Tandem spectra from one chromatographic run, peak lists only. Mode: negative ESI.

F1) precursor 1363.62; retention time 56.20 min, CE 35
(1139.48,29),(1157.59,100),(1175.51,69),(1176.67,31),(1217.45,60),(1303.57,67),(1304.58,29),(1321.62,98),(1322.73,61),(1345.50,59)

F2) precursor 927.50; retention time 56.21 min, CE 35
(453.45,24),(473.46,48),(541.62,39),(569.46,18),(587.42,21),(631.47,76),(719.43,26),(844.58,36),(865.56,41),(909.53,100)

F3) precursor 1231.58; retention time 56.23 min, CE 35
(881.46,18),(923.52,13),(967.43,29),(968.66,12),(1025.62,29),(1043.63,49),(1051.48,18),(1171.62,64),(1189.55,100),(1212.63,19)

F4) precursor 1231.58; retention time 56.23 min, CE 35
(967.69,27),(1025.58,28),(1026.66,19),(1043.56,37),(1044.55,16),(1051.58,18),(1171.54,50),(1172.62,44),(1189.61,100),(1190.62,50)

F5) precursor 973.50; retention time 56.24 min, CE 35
(542.36,38),(615.51,100),(678.57,33),(780.49,35),(863.54,51),(903.67,34),(915.97,63),(916.61,45),(939.69,42),(953.64,34)

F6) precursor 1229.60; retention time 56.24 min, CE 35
(457.49,8),(733.53,17),(879.59,62),(885.56,21),(903.56,83),(941.65,31),(967.52,100),(1067.69,22),(1211.44,99),(1214.33,9)

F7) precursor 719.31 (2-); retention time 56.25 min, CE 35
(461.35,9),(652.30,10),(657.43,10),(675.21,32),(676.47,20),(696.24,100),(700.17,14),(711.58,10),(970.74,15),(1403.43,14)

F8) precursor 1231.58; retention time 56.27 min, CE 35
(749.48,10),(967.47,28),(968.71,12),(1009.60,12),(1025.55,35),(1043.51,44),(1051.47,21),(1171.52,59),(1189.52,100),(1212.33,12)

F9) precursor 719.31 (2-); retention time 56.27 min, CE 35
(376.23,7),(587.54,6),(631.19,7),(674.46,8),(675.34,43),(676.62,18),(696.39,100),(697.24,9),(701.35,10),(1019.78,6)

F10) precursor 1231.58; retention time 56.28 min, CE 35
(967.43,33),(1009.58,17),(1025.55,35),(1043.58,37),(1044.62,17),(1051.58,17),(1171.60,67),(1172.57,42),(1189.58,100),(1190.59,59)

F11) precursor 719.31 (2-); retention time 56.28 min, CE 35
(675.34,29),(696.17,100),(1333.55,4)

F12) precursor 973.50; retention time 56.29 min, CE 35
(559.44,50),(665.35,36),(732.91,56),(760.53,48),(812.57,81),(835.84,38),(931.49,40),(948.47,100),(957.58,40),(968.94,53)

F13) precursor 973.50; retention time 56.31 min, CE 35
(471.43,32),(541.42,69),(571.23,35),(645.40,51),(746.64,50),(765.38,22),(909.77,23),(911.28,51),(954.87,43),(955.48,100)

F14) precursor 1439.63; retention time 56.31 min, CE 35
(543.08,53),(940.34,58),(1089.44,24),(1299.39,61),(1305.57,37),(1395.64,33),(1396.32,51),(1397.91,28),(1404.58,38),(1418.80,100)

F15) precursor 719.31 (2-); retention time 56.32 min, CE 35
(419.93,15),(473.70,13),(656.88,14),(666.16,13),(674.90,45),(675.53,27),(696.31,100),(697.20,22),(701.28,19),(1292.82,9)

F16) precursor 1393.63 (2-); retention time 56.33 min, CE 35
(877.52,15),(967.53,20),(1187.63,52),(1205.53,71),(1229.52,21),(1247.51,74),(1289.46,30),(1333.50,67),(1351.58,100),(1375.45,26)

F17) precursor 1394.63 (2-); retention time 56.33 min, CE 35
(877.41,28),(1187.57,51),(1205.47,49),(1206.61,44),(1247.60,70),(1248.58,28),(1333.57,40),(1334.65,37),(1351.61,100),(1352.54,71)

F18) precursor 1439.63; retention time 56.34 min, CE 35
(844.31,54),(926.87,43),(1039.40,37),(1262.99,39),(1292.63,43),(1397.71,69),(1418.38,42),(1419.28,100),(1420.80,52),(1421.45,40)

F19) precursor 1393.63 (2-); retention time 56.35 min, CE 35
(877.55,17),(967.72,12),(1187.52,58),(1205.55,56),(1229.44,18),(1247.63,72),(1289.65,20),(1333.49,59),(1351.54,100),(1375.59,17)

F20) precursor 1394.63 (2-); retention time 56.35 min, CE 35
(877.46,24),(1187.54,44),(1188.64,25),(1205.53,60),(1247.56,64),(1248.62,26),(1333.58,47),(1351.58,100),(1352.59,54),(1375.52,22)

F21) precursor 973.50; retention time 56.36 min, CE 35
(645.55,34),(646.40,73),(647.48,100),(677.51,36),(812.43,29),(910.32,65),(911.35,68),(943.12,66),(954.78,44),(955.53,50)

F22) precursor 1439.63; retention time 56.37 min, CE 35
(767.70,18),(1074.67,46),(1204.81,21),(1231.52,18),(1252.51,30),(1380.26,43),(1389.17,98),(1411.08,18),(1418.26,100),(1421.85,16)

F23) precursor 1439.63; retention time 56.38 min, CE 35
(937.17,35),(1077.70,18),(1151.18,32),(1233.09,36),(1250.84,19),(1251.64,100),(1369.82,55),(1390.58,17),(1399.03,26),(1419.62,40)

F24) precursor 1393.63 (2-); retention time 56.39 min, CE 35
(1025.49,15),(1169.58,14),(1187.52,61),(1205.53,65),(1229.55,23),(1247.50,77),(1289.56,37),(1333.51,64),(1351.55,100),(1375.55,25)

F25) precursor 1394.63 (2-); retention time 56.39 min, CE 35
(1187.60,54),(1188.65,42),(1205.64,67),(1206.59,49),(1247.55,47),(1248.51,45),(1333.45,64),(1334.62,49),(1351.53,88),(1352.62,100)

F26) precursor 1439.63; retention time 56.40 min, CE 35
(721.75,100),(1111.45,48),(1150.37,33),(1209.52,38),(1250.68,53),(1293.69,38),(1359.43,29),(1397.76,67),(1419.92,33),(1439.89,56)

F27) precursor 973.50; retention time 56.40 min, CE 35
(471.35,33),(541.57,38),(646.39,52),(647.41,80),(749.62,52),(765.42,43),(793.78,31),(911.63,100),(954.94,32),(955.78,37)

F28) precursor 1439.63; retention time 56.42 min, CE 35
(887.13,49),(1011.26,57),(1208.50,99),(1209.64,95),(1377.71,75),(1398.29,58),(1410.44,57),(1419.28,51),(1420.77,83),(1422.27,100)

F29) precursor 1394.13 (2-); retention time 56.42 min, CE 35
(877.55,21),(967.53,15),(1187.48,44),(1205.50,45),(1229.62,24),(1247.48,49),(1289.46,20),(1333.63,54),(1351.53,100),(1375.34,16)

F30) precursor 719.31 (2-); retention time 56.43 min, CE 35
(675.33,29),(696.29,100),(1291.61,5),(1333.44,4),(1393.86,4)

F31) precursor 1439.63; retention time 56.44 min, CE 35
(549.98,100),(902.91,91),(1055.99,82),(1237.57,59),(1317.42,56),(1337.62,70),(1363.59,90),(1398.38,58),(1421.65,33),(1422.72,24)

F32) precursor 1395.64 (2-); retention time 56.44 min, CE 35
(1188.55,47),(1206.53,55),(1248.51,58),(1249.50,21),(1290.51,22),(1334.67,50),(1351.68,32),(1352.60,100),(1353.62,47),(1376.46,27)

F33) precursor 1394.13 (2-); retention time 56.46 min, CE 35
(877.53,21),(967.55,14),(1187.64,65),(1205.56,44),(1229.62,19),(1247.50,49),(1289.52,20),(1333.58,45),(1351.58,100),(1375.50,28)

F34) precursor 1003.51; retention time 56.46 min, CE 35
(377.30,26),(639.04,23),(805.20,21),(868.30,19),(888.65,29),(925.55,100),(929.99,52),(973.87,67),(985.54,39)

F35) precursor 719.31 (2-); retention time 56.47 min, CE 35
(675.26,19),(696.18,100),(1333.38,4)

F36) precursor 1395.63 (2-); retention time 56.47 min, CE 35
(1188.66,32),(1206.59,38),(1230.47,18),(1248.53,46),(1290.52,18),(1334.61,41),(1351.48,18),(1352.56,100),(1353.59,31),(1376.53,19)

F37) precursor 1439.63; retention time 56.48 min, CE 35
(956.48,17),(1013.96,38),(1287.86,46),(1347.59,14),(1365.19,100),(1368.81,31),(1389.69,15),(1393.70,44),(1417.59,25),(1423.52,15)

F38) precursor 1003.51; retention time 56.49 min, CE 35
(549.49,35),(663.53,30),(690.52,100),(929.73,78),(981.94,45),(987.54,57)

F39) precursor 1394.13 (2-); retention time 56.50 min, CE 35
(877.48,16),(1025.59,12),(1169.56,13),(1187.47,56),(1205.52,49),(1247.60,57),(1289.49,14),(1333.62,48),(1351.63,100),(1375.41,19)

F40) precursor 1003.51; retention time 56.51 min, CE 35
(522.46,41),(629.17,35),(657.59,48),(674.54,34),(760.52,50),(823.53,54),(863.85,20),(927.68,16),(980.50,87),(986.68,100)

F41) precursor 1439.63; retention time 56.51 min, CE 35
(1199.78,51),(1289.38,26),(1295.67,9),(1381.45,25),(1398.31,49),(1421.66,100)

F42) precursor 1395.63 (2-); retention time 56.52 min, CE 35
(878.50,20),(1188.59,40),(1206.56,48),(1230.55,19),(1248.52,60),(1334.60,42),(1351.73,22),(1352.59,100),(1353.60,26),(1376.55,22)

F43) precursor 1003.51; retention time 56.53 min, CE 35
(487.32,38),(499.09,100),(503.28,49),(517.15,50),(549.36,82),(904.42,49),(927.41,43),(983.32,60)

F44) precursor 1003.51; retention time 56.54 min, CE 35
(551.50,25),(635.76,18),(756.49,68),(806.60,18),(824.92,33),(906.19,40),(928.64,100),(933.71,21),(945.17,22),(972.20,34)

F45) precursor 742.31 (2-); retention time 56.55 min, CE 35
(277.07,58),(318.82,43),(427.68,15),(516.91,100),(572.12,38),(603.50,20),(607.52,41),(718.98,49),(723.54,28)

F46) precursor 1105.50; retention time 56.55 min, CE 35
(690.46,4),(853.55,17),(897.53,21),(1061.48,100),(1087.54,5)

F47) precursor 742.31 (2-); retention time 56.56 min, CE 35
(260.19,100),(398.27,28),(510.76,36),(532.65,28),(666.97,40),(699.12,39),(710.34,51),(719.15,11),(725.39,24),(1031.65,18)

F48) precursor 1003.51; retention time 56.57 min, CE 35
(510.37,67),(549.81,41),(551.57,24),(842.69,59),(944.63,28),(960.72,45),(971.60,80),(972.51,99),(974.42,78),(989.42,100)

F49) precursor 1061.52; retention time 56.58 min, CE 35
(673.56,27),(690.43,59),(692.46,24),(731.29,23),(754.63,13),(853.50,100),(912.40,18),(1021.28,10),(1041.44,12),(1043.60,29)

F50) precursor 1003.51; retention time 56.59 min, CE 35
(501.45,4),(551.36,100),(552.33,6),(911.79,5),(925.60,49),(928.83,5),(946.54,7),(949.61,4),(983.23,4),(985.98,6)

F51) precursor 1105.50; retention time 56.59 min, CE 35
(690.35,4),(853.45,19),(897.51,23),(1061.47,100),(1087.41,5)

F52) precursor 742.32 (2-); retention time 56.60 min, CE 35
(279.35,51),(354.41,100),(443.09,56),(517.22,60),(562.20,73),(636.63,40),(698.51,54),(711.03,80),(718.88,92),(724.54,59)

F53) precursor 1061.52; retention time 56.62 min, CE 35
(336.20,16),(655.57,13),(690.47,61),(692.50,31),(776.00,14),(819.74,13),(853.43,100),(1028.32,39),(1031.16,20),(1043.39,31)

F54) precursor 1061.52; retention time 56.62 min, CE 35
(554.36,24),(673.34,41),(674.34,40),(690.37,67),(691.21,100),(715.68,47),(853.44,59),(854.52,84),(933.76,39),(1026.21,24)

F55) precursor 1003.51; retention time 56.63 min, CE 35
(551.35,100),(743.77,4),(925.57,22),(960.85,4),(983.11,5),(984.92,6),(986.10,4)

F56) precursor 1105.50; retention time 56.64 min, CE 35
(690.44,4),(853.43,18),(897.46,20),(1061.49,100),(1087.45,6)

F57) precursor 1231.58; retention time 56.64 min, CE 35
(881.54,12),(967.45,29),(1009.59,14),(1025.67,38),(1043.43,38),(1051.58,13),(1085.57,10),(1171.22,18),(1171.82,29),(1189.53,100)

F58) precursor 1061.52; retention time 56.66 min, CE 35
(531.04,11),(536.50,34),(590.67,11),(690.57,74),(692.06,12),(722.53,11),(853.55,100),(973.70,30),(1030.17,19),(1043.53,39)

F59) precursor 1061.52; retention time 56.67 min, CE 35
(585.53,34),(705.37,45),(762.76,23),(854.19,41),(939.91,22),(1016.95,27),(1018.83,19),(1030.59,65),(1040.09,22),(1044.58,100)

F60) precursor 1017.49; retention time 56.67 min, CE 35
(599.42,19),(690.91,100),(693.37,24),(766.72,15),(870.54,17),(957.64,54),(959.70,19),(981.25,19),(998.77,17),(999.48,36)

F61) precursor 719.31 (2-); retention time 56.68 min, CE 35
(526.24,17),(533.17,7),(595.67,9),(635.60,8),(675.25,27),(683.57,8),(696.20,100),(700.52,16),(701.36,10),(1386.77,9)

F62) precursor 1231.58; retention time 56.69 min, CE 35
(827.65,7),(863.50,7),(925.46,7),(949.49,6),(967.48,16),(1009.55,9),(1025.50,25),(1043.49,26),(1171.47,51),(1189.63,100)

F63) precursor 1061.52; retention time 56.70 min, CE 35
(316.92,9),(503.25,14),(691.42,27),(770.03,46),(839.46,10),(853.51,72),(854.53,15),(992.89,14),(1044.51,11),(1046.05,100)

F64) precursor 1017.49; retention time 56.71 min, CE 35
(601.55,67),(691.74,37),(809.54,18),(833.54,36),(957.67,100),(959.96,17),(979.68,27),(981.72,42),(999.15,42),(1002.12,28)

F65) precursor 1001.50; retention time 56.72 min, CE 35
(437.34,55),(670.51,98),(693.63,95),(821.70,62),(927.17,100),(939.64,53),(943.39,92),(965.13,79),(983.42,55),(1001.73,82)

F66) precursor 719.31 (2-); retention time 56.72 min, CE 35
(255.18,9),(541.27,10),(589.56,11),(675.44,18),(685.61,9),(688.24,6),(695.64,17),(696.25,100),(701.09,26),(954.74,5)

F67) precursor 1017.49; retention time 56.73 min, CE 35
(618.41,33),(649.30,25),(685.71,22),(766.67,17),(872.48,29),(896.66,20),(944.70,52),(955.51,100),(956.28,45),(999.70,43)

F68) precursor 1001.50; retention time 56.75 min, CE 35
(521.20,68),(766.60,71),(846.62,94),(926.91,45),(939.43,51),(941.07,59),(943.44,74),(974.66,74),(976.92,61),(983.42,100)

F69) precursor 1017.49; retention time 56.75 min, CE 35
(689.56,46),(690.66,36),(853.50,30),(870.71,41),(957.70,100),(959.78,57),(971.73,62),(981.64,48),(998.33,49),(999.17,51)

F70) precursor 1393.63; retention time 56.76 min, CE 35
(1025.48,18),(1169.60,20),(1187.53,60),(1205.61,66),(1229.61,21),(1247.73,48),(1289.51,23),(1333.58,61),(1351.53,100),(1375.45,26)

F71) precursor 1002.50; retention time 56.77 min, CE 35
(312.54,22),(422.35,28),(475.52,20),(887.69,41),(915.61,21),(920.64,34),(926.16,22),(958.28,65),(966.53,100),(984.36,26)

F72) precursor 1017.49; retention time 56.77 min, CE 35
(692.54,44),(808.32,32),(834.50,39),(938.51,31),(944.38,22),(955.45,34),(958.98,32),(960.27,20),(980.90,36),(1000.25,100)

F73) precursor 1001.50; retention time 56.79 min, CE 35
(361.34,31),(747.53,42),(776.64,45),(825.68,43),(927.53,41),(941.94,41),(943.87,35),(965.51,76),(966.63,36),(983.58,100)

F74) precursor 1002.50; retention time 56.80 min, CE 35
(329.29,46),(858.51,54),(908.24,81),(919.56,59),(959.57,67),(966.53,100),(971.71,43),(975.93,43),(984.52,49),(992.95,65)

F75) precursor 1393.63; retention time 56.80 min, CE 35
(877.63,22),(1169.53,21),(1187.45,35),(1205.53,68),(1229.49,22),(1247.51,79),(1289.50,26),(1333.64,57),(1348.63,24),(1351.52,100)

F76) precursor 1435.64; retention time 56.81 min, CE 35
(877.49,27),(1169.65,24),(1187.53,54),(1205.58,43),(1229.48,54),(1247.63,68),(1289.54,52),(1375.55,58),(1393.64,100),(1417.48,33)

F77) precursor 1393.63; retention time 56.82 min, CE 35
(1187.69,43),(1188.63,52),(1205.45,34),(1247.48,71),(1248.65,62),(1333.58,48),(1334.62,69),(1351.52,70),(1352.48,100),(1376.45,30)

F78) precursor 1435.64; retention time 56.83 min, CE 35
(877.47,40),(1187.53,66),(1205.59,30),(1229.51,72),(1247.46,100),(1273.63,24),(1289.47,33),(1331.51,25),(1375.49,60),(1393.72,88)

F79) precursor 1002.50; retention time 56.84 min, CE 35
(365.63,21),(600.42,33),(645.50,23),(767.45,43),(928.31,23),(931.00,35),(940.61,21),(979.93,73),(981.75,44),(984.49,100)

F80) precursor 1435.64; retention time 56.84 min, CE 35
(1188.51,40),(1229.60,42),(1247.48,83),(1248.51,59),(1273.59,35),(1289.43,34),(1376.01,41),(1393.58,100),(1394.59,47),(1418.39,36)

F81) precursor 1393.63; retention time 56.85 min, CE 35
(1187.65,70),(1205.60,45),(1229.62,35),(1247.52,81),(1289.30,54),(1333.43,99),(1347.76,74),(1348.61,100),(1349.60,86),(1351.68,90)

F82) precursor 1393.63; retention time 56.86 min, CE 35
(1187.74,59),(1188.82,51),(1247.60,40),(1248.60,94),(1290.44,33),(1333.59,33),(1334.62,78),(1351.71,47),(1352.43,100),(1375.53,33)

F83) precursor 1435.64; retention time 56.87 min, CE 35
(877.54,27),(1169.59,25),(1187.50,57),(1205.60,37),(1229.45,50),(1247.47,90),(1289.41,56),(1375.60,54),(1393.67,100),(1417.46,28)

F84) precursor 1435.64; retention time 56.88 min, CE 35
(877.46,30),(1169.55,38),(1187.60,47),(1205.57,35),(1229.54,59),(1247.45,81),(1289.54,63),(1375.46,67),(1393.59,100),(1394.60,39)

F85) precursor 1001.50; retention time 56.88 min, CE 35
(653.46,27),(691.45,19),(736.33,23),(833.69,31),(901.12,22),(959.63,14),(967.23,52),(985.43,100),(986.08,30),(986.73,14)

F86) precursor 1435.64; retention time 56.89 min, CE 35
(878.51,32),(1170.63,35),(1188.57,52),(1230.61,56),(1248.55,71),(1249.56,37),(1290.42,100),(1376.56,41),(1377.73,25),(1394.64,95)

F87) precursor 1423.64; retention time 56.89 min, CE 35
(587.69,74),(747.42,96),(808.59,56),(810.52,87),(919.38,59),(923.49,71),(984.36,100),(1031.56,69),(1050.74,69),(1404.36,80)

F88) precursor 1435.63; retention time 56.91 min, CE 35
(877.45,27),(1169.58,40),(1187.50,53),(1229.53,48),(1247.51,88),(1289.52,84),(1375.52,66),(1393.55,100),(1394.62,28),(1417.46,62)

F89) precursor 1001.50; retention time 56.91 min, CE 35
(823.25,36),(843.50,33),(886.57,77),(901.15,38),(914.44,38),(929.56,43),(963.13,60),(973.64,47),(977.01,66),(985.46,100)

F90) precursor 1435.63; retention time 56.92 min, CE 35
(1170.61,36),(1188.54,50),(1206.72,37),(1230.47,61),(1248.43,100),(1290.30,59),(1376.80,50),(1394.73,79),(1395.58,23),(1418.50,29)

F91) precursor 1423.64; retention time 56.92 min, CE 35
(849.58,33),(1110.66,48),(1111.76,32),(1192.37,60),(1234.79,54),(1361.42,59),(1362.55,34),(1363.45,57),(1380.43,88),(1381.41,100)

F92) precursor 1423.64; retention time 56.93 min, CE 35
(984.36,87),(1129.69,56),(1218.83,50),(1269.55,45),(1361.63,100),(1363.60,61),(1364.50,50),(1381.70,68),(1388.87,46),(1405.78,46)

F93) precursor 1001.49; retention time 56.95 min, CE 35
(489.52,43),(604.38,43),(625.58,39),(823.39,29),(841.83,41),(942.62,100),(959.61,37),(966.98,73),(973.98,33),(984.70,70)

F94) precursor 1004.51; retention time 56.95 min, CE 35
(465.34,23),(551.42,100),(905.62,21),(924.46,33),(945.36,38),(963.28,42),(966.25,25),(973.45,31),(986.80,36),(996.13,25)

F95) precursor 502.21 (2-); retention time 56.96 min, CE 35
(471.52,28),(493.34,54),(533.38,74),(551.37,61),(633.38,26),(647.47,30),(665.43,24),(691.42,24),(709.46,100),(710.43,30)

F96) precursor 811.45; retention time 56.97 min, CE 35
(425.38,10),(441.47,6),(453.39,14),(473.58,50),(541.39,20),(543.64,7),(569.54,6),(631.52,100),(649.30,8),(749.47,10)

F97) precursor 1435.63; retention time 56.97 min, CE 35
(878.54,25),(1170.62,30),(1188.63,35),(1206.56,34),(1230.52,56),(1248.50,82),(1290.51,63),(1376.59,53),(1394.63,100),(1418.41,42)

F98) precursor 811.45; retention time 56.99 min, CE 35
(453.57,17),(473.49,38),(541.54,21),(569.53,8),(587.51,5),(631.49,100),(649.30,9),(749.83,5),(767.40,7),(793.48,8)

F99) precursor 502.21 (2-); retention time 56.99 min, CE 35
(471.56,21),(493.44,67),(533.37,63),(534.52,18),(551.40,44),(552.50,18),(647.46,28),(665.47,27),(709.44,100),(710.53,41)

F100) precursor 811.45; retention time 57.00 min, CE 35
(453.51,7),(473.40,34),(474.33,10),(541.38,14),(542.46,9),(569.30,4),(631.46,100),(632.54,31),(649.64,6),(749.55,6)

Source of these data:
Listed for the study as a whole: food metagenome, blank sample
Instrument: LTQ-FT (Thermo Fisher Scientific)
Run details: organism: food metagenome; food: Pork hum
Dataset: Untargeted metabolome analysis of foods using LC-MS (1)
